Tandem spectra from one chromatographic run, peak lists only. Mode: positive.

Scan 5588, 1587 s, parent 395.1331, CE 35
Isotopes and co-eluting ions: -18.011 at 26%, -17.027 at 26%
308.7419; 9 / 311.3780; 29 / 323.7629; 9 / 334.8550; 17 / 337.0920; 17 / 349.2087; 25 / 353.8091; 13 / 363.3532; 21 / 365.1608; 8 / 366.8332; 11 / 372.1307; 10 / 376.4298; 19 / 377.4602; 30 / 379.1386; 68 / 380.0941; 100 / 381.2838; 26 / 385.2693; 8 / 391.1034; 7

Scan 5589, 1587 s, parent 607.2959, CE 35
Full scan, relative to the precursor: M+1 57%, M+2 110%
195.1569; 4 / 363.2386; 7 / 395.2984; 100 / 396.3702; 14 / 547.4413; 4 / 575.3138; 3 / 589.1888; 3

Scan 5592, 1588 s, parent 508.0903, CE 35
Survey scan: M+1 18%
194.0904; 17 / 222.0568; 13 / 337.3520; 17 / 340.3007; 13 / 352.4101; 15 / 365.3631; 24 / 368.0820; 16 / 371.0608; 14 / 417.7943; 30 / 462.0381; 19 / 464.2747; 30 / 466.9579; 36 / 475.0979; 36 / 476.1790; 96 / 489.3174; 36 / 490.2130; 100 / 491.1107; 29 / 492.0797; 76

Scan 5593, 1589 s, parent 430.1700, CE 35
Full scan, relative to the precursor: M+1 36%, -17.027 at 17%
127.1060; 9 / 137.1223; 9 / 161.1056; 13 / 187.1188; 11 / 189.1176; 95 / 207.1997; 19 / 230.2408; 13 / 231.1033; 100 / 248.0552; 33 / 249.1001; 13 / 255.0960; 38 / 266.0877; 33 / 273.1269; 91 / 291.2497; 6 / 358.9658; 32 / 377.0218; 73 / 395.1420; 7 / 397.1375; 12

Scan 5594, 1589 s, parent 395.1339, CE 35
197.2008; 11 / 311.1497; 11 / 315.0236; 9 / 334.9699; 18 / 336.9311; 14 / 338.2781; 20 / 339.1534; 9 / 349.0021; 12 / 351.0793; 14 / 352.1333; 15 / 353.1663; 14 / 363.1476; 42 / 367.0063; 25 / 367.9390; 16 / 379.1020; 66 / 380.1407; 100 / 381.0258; 41 / 385.4326; 12

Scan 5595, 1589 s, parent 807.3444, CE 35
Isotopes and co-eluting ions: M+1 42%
490.2170; 2 / 522.1786; 2 / 613.2029; 41 / 645.1609; 30 / 652.1392; 5 / 684.2057; 8 / 757.2879; 2 / 775.2243; 100

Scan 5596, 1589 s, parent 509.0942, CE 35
287.0783; 43 / 303.1802; 12 / 396.1800; 17 / 416.9614; 58 / 419.1503; 15 / 428.8895; 14 / 450.1027; 16 / 462.8950; 40 / 463.8818; 17 / 465.0811; 24 / 477.0156; 73 / 481.1728; 43 / 482.1244; 12 / 486.3325; 20 / 491.0222; 100 / 492.1731; 15 / 493.0423; 62 / 500.2081; 12

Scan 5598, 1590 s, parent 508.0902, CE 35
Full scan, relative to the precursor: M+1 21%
201.2122; 9 / 315.0208; 13 / 377.8976; 11 / 385.1215; 8 / 394.7584; 22 / 416.1102; 11 / 426.7239; 19 / 430.2696; 13 / 435.7330; 8 / 444.8944; 12 / 461.9453; 32 / 464.2445; 9 / 466.9452; 20 / 472.1506; 9 / 476.0834; 100 / 489.9939; 97 / 491.2521; 28 / 492.0768; 57

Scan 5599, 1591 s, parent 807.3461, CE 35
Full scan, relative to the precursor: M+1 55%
490.0863; 2 / 522.2575; 2 / 613.2012; 33 / 645.1878; 28 / 652.1699; 4 / 684.1431; 7 / 775.2857; 100

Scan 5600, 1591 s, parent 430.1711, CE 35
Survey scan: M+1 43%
127.0883; 8 / 137.0945; 9 / 144.9523; 8 / 161.0720; 8 / 187.1874; 5 / 189.1629; 90 / 207.1818; 24 / 230.9752; 100 / 245.1173; 5 / 248.0508; 30 / 248.9738; 9 / 255.1562; 34 / 266.0172; 25 / 273.1810; 82 / 358.9824; 28 / 377.0871; 65 / 394.9421; 11 / 397.0996; 7

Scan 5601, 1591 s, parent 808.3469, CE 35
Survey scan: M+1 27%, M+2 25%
523.2391; 2 / 613.2022; 41 / 614.3047; 26 / 645.1335; 23 / 646.2261; 17 / 652.2493; 4 / 653.3639; 4 / 684.1760; 7 / 685.3015; 6 / 775.2957; 100 / 776.2573; 91

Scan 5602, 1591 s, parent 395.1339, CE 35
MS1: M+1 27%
217.0670; 6 / 315.2030; 6 / 324.2261; 6 / 335.3320; 7 / 337.1620; 19 / 338.8800; 17 / 340.1716; 6 / 349.1916; 7 / 363.4171; 6 / 365.0255; 8 / 368.2750; 9 / 372.2240; 6 / 377.1966; 27 / 378.2838; 6 / 378.9678; 47 / 379.9477; 100 / 380.8208; 14 / 386.2224; 9

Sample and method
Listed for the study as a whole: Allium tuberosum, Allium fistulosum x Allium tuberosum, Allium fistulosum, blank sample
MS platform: LTQ-FT (Thermo Fisher Scientific)
This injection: organism: Allium fistulosum x Allium tuberosum; tissue: leaf; cultivar: Nakamidori
Project: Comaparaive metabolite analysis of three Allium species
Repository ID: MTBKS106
